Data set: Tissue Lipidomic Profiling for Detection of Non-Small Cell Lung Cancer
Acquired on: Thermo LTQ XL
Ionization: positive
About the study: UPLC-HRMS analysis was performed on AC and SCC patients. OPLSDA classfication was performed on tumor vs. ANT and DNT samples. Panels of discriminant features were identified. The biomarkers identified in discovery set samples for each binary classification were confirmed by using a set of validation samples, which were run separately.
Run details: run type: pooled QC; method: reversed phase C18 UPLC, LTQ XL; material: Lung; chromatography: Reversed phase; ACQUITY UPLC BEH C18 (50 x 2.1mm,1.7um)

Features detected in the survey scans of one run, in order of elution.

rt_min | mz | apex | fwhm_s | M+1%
13.34 | 776.579 | 6.3e3 | 111 | -
13.34 | 255.944 | 5.2e3 | 54 | -
13.34 | 360.361 | 4.5e3 | 105 | -
13.34 | 442.399 | 4.1e3 | 105 | -
13.49 | 275.277 | 6.0e3 | 44 | -
13.49 | 195.122 | 4.8e3 | 121 | -
13.64 | 1238.042 | 1.3e4 | 44 | -
13.64 | 259.966 | 6.1e3 | 123 | -
13.64 | 467.300 | 4.4e3 | 112 | -
13.64 | 415.388 | 4.3e3 | 123 | -
13.64 | 102.129 | 3.7e3 | 80 | -
13.79 | 296.258 | 8.4e3 | 270 | -
13.79 | 431.383 | 7.5e3 | 123 | -
13.79 | 485.466 | 6.0e3 | 80 | -
13.93 | 692.616 | 1.4e4 | 76 | -
13.93 | 200.033 | 1.3e4 | 43 | -
14.08 | 273.499 | 8.4e3 | 67 | -
14.08 | 187.047 | 5.1e3 | 121 | -
14.20 | 868.603 | 1.3e4 | 58 | 50
14.20 | 338.332 | 7.3e3 | 147 | -
14.20 | 698.253 | 7.0e3 | 77 | -
14.20 | 951.632 | 5.7e3 | 57 | -
14.20 | 189.334 | 5.1e3 | 76 | -
14.20 | 413.381 | 4.8e3 | 181 | -
14.32 | 782.567 | 7.2e3 | 112 | -
14.32 | 385.358 | 5.2e3 | 154 | -
14.45 | 794.604 | 1.4e4 | 49 | -
14.45 | 658.522 | 9.2e3 | 103 | -
14.45 | 810.603 | 9.0e3 | 95 | 67
14.45 | 626.570 | 8.4e3 | 94 | -
14.45 | 223.148 | 7.4e3 | 226 | -
14.45 | 660.637 | 7.0e3 | 94 | -
14.45 | 383.334 | 5.1e3 | 243 | -
14.45 | 145.017 | 4.1e3 | 226 | -
14.61 | 494.564 | 1.3e4 | 68 | -
14.61 | 738.622 | 6.4e3 | 77 | -
14.61 | 171.067 | 5.7e3 | 125 | -
14.76 | 663.452 | 1.2e4 | 68 | 57
14.76 | 858.618 | 9.4e3 | 46 | -
14.76 | 565.565 | 9.3e3 | 54 | -
14.76 | 144.080 | 7.4e3 | 98 | -
14.76 | 424.300 | 7.0e3 | 98 | -
14.76 | 726.621 | 6.4e3 | 63 | -
14.76 | 408.335 | 5.5e3 | 72 | -
14.76 | 752.639 | 5.3e3 | 45 | -
14.76 | 189.368 | 4.1e3 | 107 | -
14.91 | 930.773 | 1.1e4 | 54 | -
14.91 | 764.638 | 8.5e3 | 77 | -
14.91 | 427.388 | 7.4e3 | 115 | -
14.91 | 747.606 | 6.7e3 | 36 | -
14.91 | 814.554 | 6.3e3 | 85 | -
14.91 | 754.655 | 5.2e3 | 45 | -
15.06 | 768.670 | 1.1e4 | 72 | -
15.06 | 620.557 | 1.0e4 | 54 | -
15.06 | 896.634 | 9.7e3 | 106 | -
15.06 | 568.565 | 7.0e3 | 62 | -
15.06 | 654.600 | 6.6e3 | 62 | -
15.06 | 384.365 | 6.1e3 | 71 | -
15.06 | 238.094 | 5.5e3 | 116 | -
15.06 | 712.605 | 5.3e3 | 46 | -
15.06 | 526.392 | 3.3e3 | 62 | -
15.21 | 367.335 | 1.3e4 | 62 | -
15.21 | 628.549 | 1.3e4 | 71 | -
15.21 | 932.788 | 1.2e4 | 53 | 72
15.21 | 907.778 | 1.1e4 | 27 | -
15.21 | 636.627 | 1.1e4 | 44 | -
15.21 | 906.774 | 1.0e4 | 44 | -
15.21 | 794.685 | 1.0e4 | 62 | -
15.21 | 566.549 | 6.4e3 | 63 | -
15.21 | 437.344 | 5.2e3 | 116 | -
15.36 | 904.756 | 8.9e3 | 53 | -
15.36 | 596.596 | 8.2e3 | 80 | -
15.36 | 434.322 | 5.4e3 | 104 | -
15.36 | 822.715 | 4.5e3 | 52 | -
15.36 | 189.333 | 3.3e3 | 43 | -
15.50 | 834.715 | 9.4e3 | 35 | -
15.50 | 808.701 | 6.3e3 | 62 | -
15.50 | 940.795 | 6.0e3 | 70 | -
15.50 | 324.216 | 4.5e3 | 61 | -
15.50 | 714.503 | 4.3e3 | 70 | -
15.65 | 862.747 | 1.4e4 | 61 | 55
15.65 | 265.195 | 5.8e3 | 70 | -
15.79 | 251.143 | 8.3e3 | 218 | -
15.79 | 828.691 | 7.4e3 | 35 | -
15.79 | 413.264 | 6.3e3 | 125 | -
15.94 | 919.813 | 1.2e4 | 44 | -
15.94 | 892.796 | 1.2e4 | 53 | -
15.94 | 864.762 | 1.2e4 | 53 | 67
15.94 | 836.732 | 8.6e3 | 70 | 66
15.94 | 1208.800 | 7.4e3 | 35 | -
15.94 | 431.383 | 7.0e3 | 107 | -
15.94 | 696.685 | 6.9e3 | 35 | -
15.94 | 850.746 | 5.5e3 | 35 | -
15.94 | 824.731 | 5.5e3 | 44 | -
15.94 | 287.073 | 5.0e3 | 61 | -
15.94 | 359.370 | 4.4e3 | 61 | -
15.94 | 513.840 | 4.3e3 | 43 | -
16.24 | 866.778 | 9.2e3 | 51 | -
16.24 | 213.004 | 7.0e3 | 115 | -
16.24 | 134.986 | 5.2e3 | 44 | -
16.38 | 302.305 | 6.6e3 | 122 | -
16.65 | 1239.079 | 1.3e4 | 49 | -
16.65 | 920.827 | 6.3e3 | 77 | -
16.78 | 792.581 | 7.0e3 | 58 | -
16.78 | 189.330 | 6.8e3 | 103 | -
16.94 | 966.511 | 1.3e4 | 33 | -
17.08 | 1416.987 | 1.3e4 | 34 | -
17.20 | 1419.002 | 1.1e4 | 34 | -
17.20 | 982.874 | 7.9e3 | 51 | -
